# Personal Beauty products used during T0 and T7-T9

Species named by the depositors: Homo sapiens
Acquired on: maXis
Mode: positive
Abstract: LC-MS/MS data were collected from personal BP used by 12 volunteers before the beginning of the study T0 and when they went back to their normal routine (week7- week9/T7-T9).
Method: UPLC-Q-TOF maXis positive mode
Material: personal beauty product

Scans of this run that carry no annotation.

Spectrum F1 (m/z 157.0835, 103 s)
peak_mz | I
104.032 | 46.8
140.982 | 33.9
147.056 | 50.8
157.081 | 100.0

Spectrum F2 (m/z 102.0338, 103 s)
peak_mz | I
78.880 | 45.0
79.020 | 57.1
90.524 | 88.6
97.029 | 60.7
99.531 | 100.0

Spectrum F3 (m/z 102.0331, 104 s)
peak_mz | I
79.016 | 100.0
79.053 | 16.0
88.025 | 47.9
90.018 | 48.7
91.013 | 39.5
97.024 | 47.1

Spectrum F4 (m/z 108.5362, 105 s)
peak_mz | I
87.005 | 100.0
89.961 | 27.1
96.013 | 55.8
104.017 | 45.0

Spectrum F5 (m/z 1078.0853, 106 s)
peak_mz | I
125.034 | 21.8
135.999 | 12.9
154.105 | 18.7
155.067 | 14.7
157.083 | 100.0
158.090 | 14.9
227.160 | 13.8
557.244 | 6.3
612.596 | 6.9
643.286 | 7.8
748.874 | 8.9
751.984 | 16.4
864.796 | 7.8
900.866 | 4.6
910.835 | 4.9
914.630 | 14.7
924.039 | 12.4
943.985 | 10.1
945.006 | 7.2
1057.982 | 9.5
1074.959 | 13.2

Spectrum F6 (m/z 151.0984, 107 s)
peak_mz | I
115.960 | 46.9
117.094 | 55.8
118.011 | 64.6
135.101 | 100.0
135.116 | 23.0

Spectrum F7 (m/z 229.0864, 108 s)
peak_mz | I
89.061 | 29.7
105.033 | 32.5
109.100 | 26.3
136.122 | 19.6
143.993 | 20.1
146.124 | 32.1
146.995 | 20.1
151.037 | 71.3
152.044 | 24.9
153.129 | 8.6
159.969 | 20.6
163.941 | 23.4
181.956 | 20.1
188.002 | 18.7
189.022 | 23.9
194.986 | 31.1
207.967 | 35.4
211.136 | 20.6
229.088 | 100.0

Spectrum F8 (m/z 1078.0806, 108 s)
peak_mz | I
75.090 | 20.9
157.084 | 100.0
158.083 | 15.3
376.960 | 20.3
530.880 | 10.3
631.766 | 11.9
638.786 | 7.2
659.890 | 5.0
768.835 | 8.8
807.301 | 10.3
905.246 | 6.6
921.987 | 14.4
979.533 | 10.6
986.957 | 14.1
1050.947 | 10.9
1069.953 | 9.7
1075.820 | 7.5

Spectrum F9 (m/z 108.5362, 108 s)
peak_mz | I
87.003 | 100.0
89.965 | 61.1
92.082 | 23.6

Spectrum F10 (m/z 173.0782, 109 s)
peak_mz | I
118.069 | 27.0
131.972 | 27.7
132.004 | 41.9
146.028 | 29.7
150.011 | 27.7
157.043 | 30.4
162.005 | 33.8
173.078 | 100.0

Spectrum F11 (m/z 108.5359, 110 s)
peak_mz | I
86.505 | 42.8
98.008 | 40.2
98.513 | 100.0
98.580 | 19.6

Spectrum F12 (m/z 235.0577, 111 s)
peak_mz | I
112.992 | 32.7
189.039 | 44.2
192.973 | 25.7
195.094 | 39.8
201.962 | 59.3
210.951 | 32.7
212.962 | 38.9
229.940 | 29.2
233.041 | 45.1
235.056 | 100.0

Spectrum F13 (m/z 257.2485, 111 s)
peak_mz | I
109.100 | 87.5
217.964 | 87.5
233.928 | 100.0
241.001 | 56.2

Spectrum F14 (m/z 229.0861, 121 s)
peak_mz | I
105.032 | 40.7
107.110 | 30.4
107.128 | 9.8
115.075 | 22.7
121.029 | 62.9
145.961 | 36.6
151.038 | 43.8
151.146 | 16.5
156.924 | 3.1
159.974 | 39.2
162.007 | 22.2
181.983 | 31.4
188.119 | 37.1
195.069 | 28.9
205.034 | 20.6
229.089 | 100.0

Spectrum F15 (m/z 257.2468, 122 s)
peak_mz | I
133.087 | 45.5
139.107 | 55.4
216.046 | 22.3
217.964 | 40.2
219.198 | 33.9
221.006 | 37.5
239.144 | 41.1
257.249 | 100.0

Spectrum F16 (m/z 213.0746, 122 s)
peak_mz | I
121.029 | 100.0
121.069 | 25.0
122.030 | 56.2
125.989 | 54.4
139.184 | 15.2
143.993 | 33.0
149.941 | 40.2
150.067 | 47.3
174.948 | 36.6
194.944 | 42.0
195.072 | 38.4
195.122 | 49.1
196.067 | 39.3
201.147 | 50.0
208.757 | 9.8

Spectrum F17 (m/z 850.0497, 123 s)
peak_mz | I
232.922 | 35.4
236.966 | 36.6
320.920 | 25.6
369.116 | 26.8
451.958 | 29.3
472.969 | 20.7
544.946 | 21.3
550.693 | 22.6
561.635 | 20.1
563.720 | 20.7
563.985 | 29.9
576.082 | 28.7
579.179 | 27.4
583.934 | 23.2
636.959 | 25.0
655.968 | 23.8
658.481 | 25.0
675.976 | 23.2
723.973 | 23.8
759.033 | 34.8
795.942 | 23.2
807.997 | 100.0
808.044 | 25.0
808.070 | 32.3
808.143 | 29.3
808.994 | 34.8
809.010 | 23.8
809.030 | 28.7

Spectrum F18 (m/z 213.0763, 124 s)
peak_mz | I
81.941 | 17.1
95.982 | 20.4
121.028 | 100.0
121.128 | 18.3
125.989 | 19.6
149.941 | 22.1
150.031 | 5.4
153.051 | 15.8
154.940 | 20.0
162.010 | 30.0
166.099 | 22.9
167.951 | 27.9
190.993 | 26.2
195.122 | 25.8

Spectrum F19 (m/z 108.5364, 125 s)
peak_mz | I
87.003 | 100.0
90.946 | 63.2
96.009 | 40.4
104.029 | 33.3

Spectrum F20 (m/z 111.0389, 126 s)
peak_mz | I
78.000 | 57.1
79.018 | 56.2
87.008 | 46.4
91.060 | 47.3
97.025 | 66.1
99.011 | 100.0
99.095 | 26.8
100.028 | 52.7
108.015 | 53.6

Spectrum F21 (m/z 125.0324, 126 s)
peak_mz | I
106.939 | 93.8
107.068 | 62.5
125.036 | 100.0

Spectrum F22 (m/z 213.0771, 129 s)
peak_mz | I
99.986 | 34.2
116.994 | 14.2
121.029 | 100.0
122.032 | 29.5
131.929 | 20.5
140.037 | 13.7
150.065 | 20.5
153.979 | 32.6
162.005 | 23.7
175.043 | 18.9
175.224 | 25.8
189.036 | 23.2
195.064 | 33.2
195.100 | 28.4
195.128 | 27.4
208.148 | 26.3

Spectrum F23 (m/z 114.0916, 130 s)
peak_mz | I
85.062 | 43.7
114.091 | 100.0

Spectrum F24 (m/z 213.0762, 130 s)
peak_mz | I
82.982 | 11.2
84.957 | 18.5
121.028 | 100.0
122.030 | 9.0
125.987 | 15.1
177.069 | 10.1
185.018 | 14.8
195.120 | 15.4

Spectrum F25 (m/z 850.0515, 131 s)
peak_mz | I
214.014 | 50.0
229.103 | 41.1
288.935 | 29.5
320.938 | 39.3
326.073 | 46.4
337.946 | 40.2
360.943 | 23.2
451.950 | 33.0
523.954 | 45.5
534.174 | 26.8
543.959 | 35.7
579.155 | 48.2
593.126 | 38.4
632.076 | 33.0
649.209 | 24.1
656.442 | 23.2
663.111 | 39.3
672.723 | 23.2
680.801 | 34.8
682.078 | 45.5
691.330 | 36.6
735.168 | 20.5
807.997 | 100.0
808.994 | 69.6
810.003 | 27.7
813.038 | 32.2
841.870 | 29.5
850.046 | 36.6

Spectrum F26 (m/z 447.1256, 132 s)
peak_mz | I
162.945 | 18.9
213.012 | 14.0
228.913 | 14.0
233.077 | 9.3
235.055 | 100.0
236.076 | 11.8
324.212 | 5.3
327.125 | 22.4
330.995 | 21.1
358.401 | 4.3
364.107 | 9.9
390.064 | 13.7
391.078 | 5.9
398.984 | 13.7
445.233 | 14.0

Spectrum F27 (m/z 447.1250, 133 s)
peak_mz | I
132.111 | 16.0
207.775 | 9.9
235.058 | 100.0
235.092 | 22.1
236.058 | 17.9
236.831 | 6.4
237.081 | 10.9
237.799 | 7.5
239.728 | 4.0
317.192 | 12.3
323.014 | 12.0
324.946 | 10.7
325.057 | 8.3
360.244 | 12.5
371.998 | 7.7
383.955 | 4.5
391.141 | 11.2
424.966 | 10.1

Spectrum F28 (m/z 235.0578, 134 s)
peak_mz | I
99.040 | 8.6
132.942 | 12.2
137.132 | 11.6
163.079 | 12.0
183.911 | 10.7
191.015 | 9.7
213.953 | 15.5
216.008 | 5.4
217.002 | 9.0
220.992 | 8.6
223.110 | 14.6
231.084 | 8.6
235.058 | 100.0

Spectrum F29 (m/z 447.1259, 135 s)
peak_mz | I
199.026 | 8.8
213.018 | 14.7
214.916 | 12.1
234.049 | 17.8
234.883 | 12.4
235.057 | 100.0
236.057 | 12.4
275.022 | 5.4
276.085 | 12.4
286.167 | 10.4
295.183 | 10.4
327.917 | 8.2
347.222 | 9.9
357.048 | 11.3
368.940 | 16.4
380.989 | 11.6
401.250 | 10.2

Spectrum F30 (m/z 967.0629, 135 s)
peak_mz | I
249.899 | 21.8
316.962 | 32.7
329.214 | 20.6
359.245 | 18.8
398.746 | 24.2
405.102 | 30.3
406.131 | 14.6
454.930 | 26.0
523.749 | 27.9
525.525 | 24.2
556.259 | 38.8
587.017 | 23.6
661.366 | 33.9
676.404 | 28.5
728.838 | 27.9
764.921 | 30.9
777.696 | 18.2
919.254 | 20.0
922.008 | 100.0
923.013 | 21.8
923.061 | 10.9
924.378 | 23.0

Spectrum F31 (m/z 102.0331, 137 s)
peak_mz | I
79.041 | 10.0
85.030 | 25.5
88.022 | 100.0
97.031 | 35.5

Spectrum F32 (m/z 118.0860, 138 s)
peak_mz | I
107.517 | 39.9
118.086 | 100.0

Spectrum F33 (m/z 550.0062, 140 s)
peak_mz | I
115.953 | 31.1
133.969 | 37.8
264.331 | 25.7
275.959 | 39.9
314.884 | 39.9
321.925 | 43.2
326.834 | 21.6
337.121 | 35.8
346.974 | 33.1
374.794 | 16.9
408.917 | 20.9
473.220 | 25.7
474.739 | 8.1
481.215 | 32.4
511.929 | 23.0
526.987 | 100.0
527.140 | 4.7
531.480 | 40.6
533.774 | 8.1
539.512 | 29.1
540.542 | 44.6
542.527 | 48.0

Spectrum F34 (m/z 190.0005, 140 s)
peak_mz | I
84.959 | 48.0
85.082 | 24.4
114.975 | 48.0
121.967 | 18.7
125.989 | 61.8
130.085 | 48.0
139.986 | 48.0
149.953 | 47.1
165.979 | 36.6
167.969 | 34.2
171.102 | 42.3
172.979 | 31.7
175.980 | 100.0
176.820 | 4.9
179.103 | 12.2

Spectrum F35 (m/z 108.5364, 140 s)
peak_mz | I
97.513 | 19.2
98.433 | 7.8
98.512 | 100.0
98.595 | 5.6
98.653 | 9.8
98.674 | 5.6
104.954 | 4.7

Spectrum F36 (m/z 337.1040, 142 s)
peak_mz | I
89.060 | 37.8
158.897 | 17.8
219.019 | 5.4
256.981 | 25.4
260.923 | 48.1
308.702 | 28.6
311.791 | 5.9
319.281 | 22.2
331.226 | 20.5
335.190 | 24.3
337.105 | 100.0

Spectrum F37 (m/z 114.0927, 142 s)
peak_mz | I
89.389 | 36.7
91.081 | 26.0
114.093 | 100.0

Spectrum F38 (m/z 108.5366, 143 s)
peak_mz | I
76.030 | 76.8
87.005 | 60.9
90.952 | 87.0
96.010 | 100.0
98.939 | 29.0
99.133 | 39.1
105.015 | 23.2

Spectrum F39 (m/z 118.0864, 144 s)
peak_mz | I
82.014 | 26.4
118.085 | 100.0

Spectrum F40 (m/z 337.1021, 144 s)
peak_mz | I
86.936 | 65.6
140.986 | 70.3
208.056 | 100.0
215.144 | 29.7
297.023 | 48.4
298.924 | 54.7
299.093 | 89.0
320.999 | 96.8
321.123 | 81.2
321.287 | 70.3

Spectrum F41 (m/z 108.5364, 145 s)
peak_mz | I
87.003 | 73.8
96.007 | 100.0
100.113 | 95.2

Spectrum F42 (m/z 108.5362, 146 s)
peak_mz | I
87.001 | 69.6
89.105 | 26.6
89.508 | 29.3
97.517 | 76.1
98.511 | 100.0
99.616 | 16.3
108.540 | 36.4

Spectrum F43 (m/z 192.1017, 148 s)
peak_mz | I
105.965 | 56.4
107.957 | 20.5
117.095 | 59.0
121.972 | 20.5
133.084 | 48.7
137.098 | 38.5
144.958 | 35.0
144.975 | 21.4
147.990 | 59.8
149.953 | 41.9
150.950 | 41.0
151.941 | 38.5
167.038 | 52.1
167.969 | 47.0
168.945 | 38.5
169.964 | 32.5
170.065 | 59.0
172.981 | 50.4
173.138 | 36.7
192.102 | 100.0

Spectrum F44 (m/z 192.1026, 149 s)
peak_mz | I
125.029 | 9.3
135.115 | 19.9
147.968 | 23.9
167.110 | 15.0
192.100 | 100.0

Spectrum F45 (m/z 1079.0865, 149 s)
peak_mz | I
107.027 | 27.0
157.083 | 100.0
158.086 | 25.8
159.060 | 33.5
190.998 | 25.8
583.823 | 26.3
615.108 | 25.8
639.183 | 15.6
650.744 | 25.1
691.434 | 20.4
805.996 | 28.1
860.580 | 15.0
906.125 | 27.5
923.677 | 10.8
935.703 | 25.8
984.266 | 22.8
989.931 | 28.7
1035.568 | 18.0
1040.955 | 25.1
1068.288 | 18.0

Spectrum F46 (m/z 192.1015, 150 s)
peak_mz | I
107.145 | 21.2
133.089 | 19.2
149.941 | 24.0
151.956 | 17.6
178.992 | 26.4
192.104 | 100.0

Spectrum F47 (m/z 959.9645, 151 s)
peak_mz | I
90.977 | 14.8
157.081 | 19.1
321.237 | 18.7
365.132 | 20.4
465.047 | 16.5
597.637 | 15.6
651.586 | 22.2
691.210 | 20.4
707.200 | 19.6
770.694 | 8.7
793.414 | 10.9
813.145 | 23.5
835.513 | 10.4
940.355 | 10.4
957.261 | 7.0
958.000 | 11.7
958.086 | 11.3
959.971 | 100.0

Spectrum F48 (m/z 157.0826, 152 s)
peak_mz | I
102.092 | 48.7
111.080 | 15.8
157.083 | 100.0

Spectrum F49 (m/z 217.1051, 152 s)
peak_mz | I
147.082 | 48.9
156.976 | 7.5
191.023 | 42.1
192.995 | 32.3
217.104 | 100.0

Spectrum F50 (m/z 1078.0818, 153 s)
peak_mz | I
154.097 | 18.4
157.084 | 100.0
157.108 | 22.3
158.087 | 28.6
387.962 | 18.4
495.160 | 6.8
535.038 | 23.8
582.844 | 16.5
617.324 | 16.5
618.006 | 16.0
638.670 | 15.1
657.415 | 16.5
677.962 | 30.1
716.727 | 23.3
731.690 | 12.6
783.044 | 7.3
880.127 | 4.9
909.803 | 13.1
919.627 | 13.6
922.680 | 20.9
943.965 | 23.3
944.016 | 40.3
963.836 | 15.5
971.113 | 21.4
988.443 | 10.2
1035.568 | 12.6
1056.922 | 8.3

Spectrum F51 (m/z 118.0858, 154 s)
peak_mz | I
116.966 | 15.8
118.086 | 100.0
118.285 | 3.8
